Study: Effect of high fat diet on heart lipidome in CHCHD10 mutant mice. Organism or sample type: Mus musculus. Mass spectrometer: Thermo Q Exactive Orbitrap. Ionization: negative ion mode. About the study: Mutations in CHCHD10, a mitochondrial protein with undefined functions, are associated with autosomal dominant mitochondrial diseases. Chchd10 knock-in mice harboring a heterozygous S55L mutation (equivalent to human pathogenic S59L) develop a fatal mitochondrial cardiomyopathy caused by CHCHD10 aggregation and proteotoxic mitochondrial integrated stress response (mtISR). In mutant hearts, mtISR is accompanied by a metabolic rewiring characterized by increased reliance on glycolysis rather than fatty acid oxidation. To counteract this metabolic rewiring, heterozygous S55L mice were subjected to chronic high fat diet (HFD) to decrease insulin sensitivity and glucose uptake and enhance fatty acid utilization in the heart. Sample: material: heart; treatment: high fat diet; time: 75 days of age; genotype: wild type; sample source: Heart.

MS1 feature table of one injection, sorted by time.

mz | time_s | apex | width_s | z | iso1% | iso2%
570.284 | 308 | 1.4e5 | 10 | - | - | -
1267.673 | 309 | 1.8e5 | 17 | 1 | 56 | -
410.162 | 309 | 1.7e5 | 14 | 1 | 21 | -
445.144 | 309 | 5.7e4 | 7 | - | - | -
393.172 | 310 | 1.5e5 | 13 | 1 | 25 | -
1268.341 | 312 | 2.1e5 | 20 | 1 | 16 | -
653.302 | 312 | 1.9e5 | 8 | 1 | 34 | -
492.334 | 312 | 7.4e4 | 8 | - | - | -
571.289 | 312 | 6.7e4 | 16 | - | - | -
248.922 | 312 | 5.1e4 | 21 | - | - | -
295.228 | 313 | 4.0e5 | 12 | 1 | 18 | -
303.233 | 313 | 1.7e5 | 9 | 1 | 28 | -
1155.664 | 313 | 1.0e5 | 7 | 1 | 107 | -
868.518 | 313 | 9.7e4 | 9 | - | - | -
869.521 | 313 | 9.5e4 | 6 | - | - | -
712.224 | 313 | 5.3e4 | 8 | - | - | -
1187.568 | 313 | 4.9e4 | 5 | - | - | -
605.322 | 314 | 5.9e5 | 8 | 1 | 32 | 10
1067.611 | 314 | 5.2e5 | 6 | 1 | 69 | 24
528.309 | 314 | 4.4e5 | 8 | 1 | 29 | 5
640.303 | 314 | 4.3e5 | 8 | 1 | 32 | 7
622.256 | 314 | 2.9e5 | 8 | 1 | 31 | -
578.302 | 314 | 2.8e5 | 8 | 1 | 39 | 41
1049.565 | 314 | 2.6e5 | 6 | 1 | 50 | -
1268.006 | 314 | 2.2e5 | 15 | 1 | 31 | -
724.307 | 314 | 2.0e5 | 9 | 1 | 30 | 9
660.254 | 314 | 1.8e5 | 9 | 1 | 36 | -
1131.664 | 314 | 1.7e5 | 7 | 1 | 87 | -
672.293 | 314 | 1.7e5 | 8 | - | - | -
1091.611 | 314 | 1.6e5 | 7 | 1 | 76 | -
708.290 | 314 | 1.5e5 | 7 | 1 | 34 | -
654.237 | 314 | 1.4e5 | 9 | 1 | 31 | -
718.289 | 314 | 1.4e5 | 8 | 1 | 32 | -
1135.599 | 314 | 1.2e5 | 6 | 1 | 52 | 39
608.240 | 314 | 1.2e5 | 9 | - | - | -
673.310 | 314 | 1.2e5 | 8 | - | - | -
1267.338 | 314 | 1.1e5 | 18 | - | - | -
734.261 | 314 | 1.1e5 | 7 | - | - | -
1071.546 | 314 | 1.0e5 | 6 | 1 | 44 | -
646.289 | 314 | 9.0e4 | 8 | - | - | -
850.471 | 314 | 7.8e4 | 7 | 1 | 61 | -
786.277 | 314 | 7.5e4 | 8 | - | - | -
760.261 | 314 | 7.4e4 | 7 | - | - | -
624.203 | 314 | 6.5e4 | 8 | - | - | -
1199.651 | 314 | 6.5e4 | 8 | - | - | -
665.207 | 314 | 6.4e4 | 6 | - | - | -
625.231 | 314 | 6.2e4 | 8 | - | - | -
660.211 | 314 | 4.8e4 | 5 | - | - | -
609.257 | 315 | 3.9e5 | 8 | 1 | 31 | -
323.190 | 315 | 1.9e5 | 8 | 1 | 18 | -
644.237 | 315 | 1.9e5 | 9 | 1 | 22 | -
327.180 | 315 | 1.5e5 | 14 | 1 | 23 | -
582.237 | 315 | 9.0e4 | 9 | 1 | 22 | -
733.255 | 315 | 8.3e4 | 7 | - | - | -
736.262 | 315 | 8.1e4 | 9 | 1 | 41 | -
722.223 | 315 | 8.0e4 | 6 | - | - | -
676.227 | 315 | 7.1e4 | 8 | - | - | -
327.233 | 315 | 6.6e4 | 8 | - | - | -
672.209 | 315 | 6.2e4 | 6 | - | - | -
872.452 | 315 | 5.7e4 | 8 | 1 | 30 | -
670.209 | 315 | 5.6e4 | 6 | - | - | -
1165.587 | 315 | 4.9e4 | 6 | - | - | -
776.276 | 315 | 4.8e4 | 7 | - | - | -
293.177 | 316 | 3.1e5 | 28 | 1 | 20 | -
231.932 | 316 | 3.0e5 | 35 | - | - | -
554.331 | 316 | 9.8e4 | 7 | - | - | -
640.327 | 316 | 9.0e4 | 7 | 1 | 32 | -
669.203 | 316 | 7.8e4 | 7 | - | - | -
740.281 | 316 | 7.5e4 | 8 | - | - | -
362.876 | 316 | 6.7e4 | 9 | - | - | -
390.871 | 316 | 6.3e4 | 9 | 1 | 24 | -
267.074 | 316 | 5.6e4 | 5 | - | - | -
738.198 | 316 | 5.4e4 | 8 | - | - | -
509.267 | 317 | 7.0e4 | 6 | - | - | -
299.919 | 317 | 4.9e4 | 12 | - | - | -
611.314 | 319 | 1.5e5 | 8 | - | - | -
468.333 | 319 | 5.1e4 | 8 | - | - | -
538.315 | 320 | 3.2e5 | 13 | 1 | 31 | -
343.228 | 320 | 6.3e4 | 9 | - | - | -
714.280 | 320 | 5.0e4 | 14 | - | - | -
241.181 | 321 | 4.6e5 | 7 | 1 | 21 | -
621.305 | 321 | 3.5e5 | 8 | 1 | 27 | -
684.290 | 321 | 2.3e5 | 8 | 1 | 32 | -
710.261 | 321 | 1.7e5 | 7 | - | - | -
279.233 | 321 | 1.6e5 | 9 | 1 | 16 | -
709.254 | 321 | 1.5e5 | 8 | - | - | -
533.289 | 321 | 1.5e5 | 7 | 1 | 37 | -
649.311 | 321 | 1.5e5 | 10 | 1 | 33 | -
716.280 | 321 | 1.1e5 | 9 | - | - | -
778.248 | 321 | 9.5e4 | 7 | - | - | -
608.358 | 321 | 8.0e4 | 6 | - | - | -
752.276 | 321 | 7.4e4 | 5 | - | - | -
717.294 | 321 | 7.3e4 | 7 | - | - | -
751.265 | 321 | 6.6e4 | 6 | - | - | -
690.276 | 321 | 6.4e4 | 5 | - | - | -
309.170 | 321 | 6.2e4 | 8 | - | - | -
830.503 | 321 | 5.0e4 | 7 | - | - | -
830.265 | 321 | 4.8e4 | 5 | - | - | -
554.302 | 322 | 5.8e5 | 8 | 1 | 26 | 28
700.306 | 322 | 3.9e5 | 7 | 1 | 28 | -
